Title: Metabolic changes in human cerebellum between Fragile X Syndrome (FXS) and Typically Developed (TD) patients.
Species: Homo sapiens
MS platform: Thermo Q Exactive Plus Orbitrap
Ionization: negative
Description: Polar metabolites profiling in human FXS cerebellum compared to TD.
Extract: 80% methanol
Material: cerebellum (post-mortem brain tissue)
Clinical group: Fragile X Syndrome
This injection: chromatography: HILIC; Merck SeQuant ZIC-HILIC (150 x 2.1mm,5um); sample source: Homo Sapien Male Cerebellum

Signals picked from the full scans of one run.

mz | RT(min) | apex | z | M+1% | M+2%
159.067 | 0.53 | 1.2e5 | - | - | -
111.055 | 0.53 | 1.2e5 | - | - | -
138.066 | 0.53 | 1.2e5 | - | - | -
147.067 | 0.53 | 1.1e5 | - | - | -
122.035 | 0.53 | 1.1e5 | - | - | -
118.040 | 0.53 | 1.1e5 | - | - | -
133.051 | 0.53 | 1.1e5 | - | - | -
107.024 | 0.53 | 9.6e4 | - | - | -
175.062 | 0.53 | 9.6e4 | - | - | -
121.051 | 0.53 | 9.6e4 | - | - | -
162.066 | 0.53 | 9.6e4 | - | - | -
110.035 | 0.53 | 9.5e4 | - | - | -
189.077 | 0.53 | 9.4e4 | - | - | -
149.046 | 0.53 | 8.4e4 | - | - | -
177.077 | 0.53 | 8.3e4 | - | - | -
198.078 | 0.53 | 8.1e4 | - | - | -
95.024 | 0.53 | 7.8e4 | - | - | -
144.056 | 0.53 | 7.6e4 | - | - | -
146.071 | 0.53 | 7.5e4 | - | - | -
114.018 | 0.53 | 7.4e4 | - | - | -
173.082 | 0.53 | 7.3e4 | - | - | -
125.035 | 0.53 | 6.4e4 | - | - | -
108.019 | 0.53 | 6.2e4 | - | - | -
187.062 | 0.53 | 6.1e4 | - | - | -
172.062 | 0.53 | 6.0e4 | - | - | -
190.073 | 0.53 | 5.7e4 | - | - | -
97.039 | 0.53 | 5.7e4 | - | - | -
108.055 | 0.53 | 5.6e4 | - | - | -
134.071 | 0.53 | 5.6e4 | - | - | -
164.046 | 0.53 | 5.6e4 | - | - | -
213.089 | 0.53 | 5.2e4 | - | - | -
152.046 | 0.53 | 5.0e4 | - | - | -
184.062 | 0.53 | 4.7e4 | - | - | -
225.089 | 0.53 | 4.5e4 | - | - | -
161.082 | 0.53 | 4.4e4 | - | - | -
160.051 | 0.53 | 4.3e4 | - | - | -
115.050 | 0.53 | 4.1e4 | - | - | -
165.077 | 0.53 | 4.0e4 | - | - | -
96.055 | 0.53 | 3.9e4 | - | - | -
210.078 | 0.53 | 3.9e4 | - | - | -
216.089 | 0.53 | 3.7e4 | - | - | -
139.050 | 0.53 | 3.5e4 | - | - | -
113.034 | 0.53 | 3.5e4 | - | - | -
135.055 | 0.53 | 3.4e4 | - | - | -
146.035 | 0.53 | 3.3e4 | - | - | -
138.030 | 0.53 | 3.1e4 | - | - | -
200.094 | 0.53 | 2.9e4 | - | - | -
166.061 | 0.53 | 2.8e4 | - | - | -
228.089 | 0.53 | 2.8e4 | - | - | -
127.050 | 0.53 | 2.6e4 | - | - | -
239.105 | 0.53 | 2.4e4 | - | - | -
230.104 | 0.53 | 2.3e4 | - | - | -
135.067 | 0.53 | 2.3e4 | - | - | -
243.100 | 0.53 | 2.3e4 | - | - | -
133.040 | 0.53 | 2.1e4 | - | - | -
255.100 | 0.53 | 1.9e4 | - | - | -
112.984 | 0.55 | 1.5e5 | - | - | -
100.984 | 0.55 | 1.2e5 | - | - | -
133.991 | 0.58 | 1.8e5 | - | - | -
250.037 | 0.60 | 2.0e4 | - | - | -
159.918 | 0.67 | 2.6e4 | - | - | -
169.122 | 0.70 | 2.7e4 | - | - | -
186.114 | 0.70 | 1.9e4 | - | - | -
143.034 | 0.72 | 2.9e4 | - | - | -
108.019 | 0.75 | 3.4e4 | - | - | -
166.061 | 0.75 | 2.7e4 | - | - | -
152.046 | 0.75 | 2.5e4 | - | - | -
137.939 | 0.75 | 2.0e4 | - | - | -
131.035 | 0.77 | 1.4e5 | - | - | -
157.051 | 0.77 | 1.4e5 | - | - | -
130.040 | 0.77 | 1.3e5 | - | - | -
118.040 | 0.77 | 1.0e5 | - | - | -
159.067 | 0.77 | 1.0e5 | - | - | -
133.051 | 0.77 | 8.6e4 | - | - | -
177.077 | 0.77 | 6.6e4 | - | - | -
147.067 | 0.77 | 5.9e4 | - | - | -
149.046 | 0.77 | 5.6e4 | - | - | -
144.056 | 0.77 | 5.6e4 | - | - | -
216.089 | 0.77 | 4.6e4 | - | - | -
161.046 | 0.77 | 4.4e4 | - | - | -
110.035 | 0.77 | 4.3e4 | - | - | -
225.089 | 0.77 | 4.1e4 | - | - | -
210.078 | 0.77 | 3.9e4 | - | - | -
146.035 | 0.77 | 3.8e4 | - | - | -
228.089 | 0.77 | 3.7e4 | - | - | -
200.094 | 0.77 | 3.4e4 | - | - | -
116.024 | 0.77 | 3.4e4 | - | - | -
119.024 | 0.77 | 3.2e4 | - | - | -
161.082 | 0.77 | 3.2e4 | - | - | -
165.077 | 0.77 | 3.1e4 | - | - | -
160.051 | 0.77 | 3.0e4 | - | - | -
133.059 | 0.77 | 2.8e4 | - | - | -
164.082 | 0.77 | 2.6e4 | - | - | -
174.066 | 0.77 | 2.6e4 | - | - | -
150.030 | 0.77 | 2.6e4 | - | - | -
139.050 | 0.77 | 2.4e4 | - | - | -
239.105 | 0.77 | 2.3e4 | - | - | -
204.913 | 0.77 | 2.1e4 | - | - | -
134.922 | 0.77 | 2.0e4 | - | - | -
204.088 | 0.77 | 2.0e4 | - | - | -
255.100 | 0.77 | 1.9e4 | - | - | -
106.917 | 0.80 | 1.9e4 | - | - | -
97.028 | 0.82 | 2.5e4 | - | - | -
135.894 | 0.82 | 2.0e4 | - | - | -
131.035 | 0.84 | 3.0e4 | - | - | -
213.149 | 0.84 | 2.6e4 | - | - | -
74.989 | 0.84 | 2.0e4 | - | - | -
122.024 | 0.87 | 2.2e4 | - | - | -
83.024 | 0.89 | 1.8e5 | - | - | -
75.007 | 0.89 | 1.4e5 | - | - | -
164.895 | 0.89 | 2.5e4 | - | - | -
209.949 | 0.89 | 2.2e4 | - | - | -
186.114 | 0.89 | 1.9e4 | - | - | -
84.008 | 0.94 | 1.8e5 | - | - | -
156.920 | 0.94 | 2.7e4 | - | - | -
218.969 | 0.94 | 2.7e4 | - | - | -
133.040 | 0.94 | 2.3e4 | - | - | -
159.067 | 0.97 | 8.1e4 | - | - | -
138.066 | 0.97 | 7.6e4 | - | - | -
111.055 | 0.97 | 7.3e4 | - | - | -
110.035 | 0.97 | 6.0e4 | - | - | -
172.062 | 0.97 | 4.5e4 | - | - | -
187.061 | 0.97 | 4.2e4 | - | - | -
144.056 | 0.97 | 4.0e4 | - | - | -
134.071 | 0.97 | 3.7e4 | - | - | -
210.078 | 0.97 | 3.2e4 | - | - | -
161.082 | 0.97 | 2.6e4 | - | - | -
152.071 | 0.97 | 2.3e4 | - | - | -
110.043 | 0.97 | 2.0e4 | - | - | -
138.030 | 0.97 | 1.9e4 | - | - | -
185.117 | 0.99 | 4.4e4 | - | - | -
170.081 | 0.99 | 2.0e4 | - | - | -
95.979 | 1.02 | 2.4e4 | - | - | -
133.991 | 1.04 | 1.8e5 | - | - | -
91.021 | 1.04 | 1.7e5 | - | - | -
169.086 | 1.04 | 2.6e4 | - | - | -
131.070 | 1.04 | 2.5e4 | - | - | -
172.142 | 1.04 | 2.0e4 | - | - | -
135.044 | 1.06 | 2.8e4 | - | - | -
156.066 | 1.06 | 1.9e4 | - | - | -
123.055 | 1.09 | 1.9e5 | - | - | -
92.024 | 1.09 | 1.9e5 | - | - | -
105.045 | 1.09 | 1.9e5 | - | - | -
121.051 | 1.09 | 1.8e5 | - | - | -
186.078 | 1.09 | 1.6e5 | - | - | -
118.040 | 1.09 | 1.5e5 | - | - | -
122.035 | 1.09 | 1.4e5 | - | - | -
82.040 | 1.09 | 1.4e5 | - | - | -
107.024 | 1.09 | 1.4e5 | - | - | -
147.067 | 1.09 | 1.4e5 | - | - | -
124.050 | 1.09 | 1.4e5 | - | - | -
162.066 | 1.09 | 1.3e5 | - | - | -
99.019 | 1.09 | 1.3e5 | - | - | -
133.051 | 1.09 | 1.2e5 | - | - | -
175.062 | 1.09 | 1.2e5 | - | - | -
198.078 | 1.09 | 1.2e5 | - | - | -
177.077 | 1.09 | 1.2e5 | - | - | -
173.082 | 1.09 | 1.2e5 | - | - | -
138.066 | 1.09 | 1.1e5 | - | - | -
111.055 | 1.09 | 1.1e5 | - | - | -
114.018 | 1.09 | 1.1e5 | - | - | -
189.078 | 1.09 | 1.1e5 | - | - | -
125.035 | 1.09 | 1.1e5 | - | - | -
146.071 | 1.09 | 1.1e5 | - | - | -
110.035 | 1.09 | 9.4e4 | - | - | -
172.062 | 1.09 | 9.1e4 | - | - | -
213.089 | 1.09 | 8.3e4 | - | - | -
173.046 | 1.09 | 7.7e4 | - | - | -
210.078 | 1.09 | 7.6e4 | - | - | -
149.046 | 1.09 | 7.5e4 | - | - | -
95.024 | 1.09 | 7.4e4 | - | - | -
108.019 | 1.09 | 7.3e4 | - | - | -
187.062 | 1.09 | 7.0e4 | - | - | -
184.062 | 1.09 | 6.8e4 | - | - | -
200.094 | 1.09 | 6.6e4 | - | - | -
164.046 | 1.09 | 6.6e4 | - | - | -
202.073 | 1.09 | 6.6e4 | - | - | -
123.019 | 1.09 | 6.4e4 | - | - | -
134.071 | 1.09 | 6.4e4 | - | - | -
160.051 | 1.09 | 6.3e4 | - | - | -
152.046 | 1.09 | 6.3e4 | - | - | -
225.089 | 1.09 | 6.2e4 | - | - | -
150.030 | 1.09 | 6.1e4 | - | - | -
93.008 | 1.09 | 6.1e4 | - | - | -
108.055 | 1.09 | 6.0e4 | - | - | -
216.089 | 1.09 | 5.7e4 | - | - | -
190.073 | 1.09 | 5.7e4 | - | - | -
146.035 | 1.09 | 5.6e4 | - | - | -
212.094 | 1.09 | 5.4e4 | - | - | -
161.082 | 1.09 | 5.3e4 | - | - | -
133.040 | 1.09 | 5.1e4 | - | - | -
116.024 | 1.09 | 4.9e4 | - | - | -
201.077 | 1.09 | 4.7e4 | - | - | -
96.055 | 1.09 | 4.6e4 | - | - | -
174.066 | 1.09 | 4.6e4 | - | - | -
135.055 | 1.09 | 4.6e4 | - | - | -
183.067 | 1.09 | 4.4e4 | - | - | -
196.062 | 1.09 | 4.3e4 | - | - | -
135.066 | 1.09 | 4.3e4 | - | - | -
191.057 | 1.09 | 4.3e4 | - | - | -
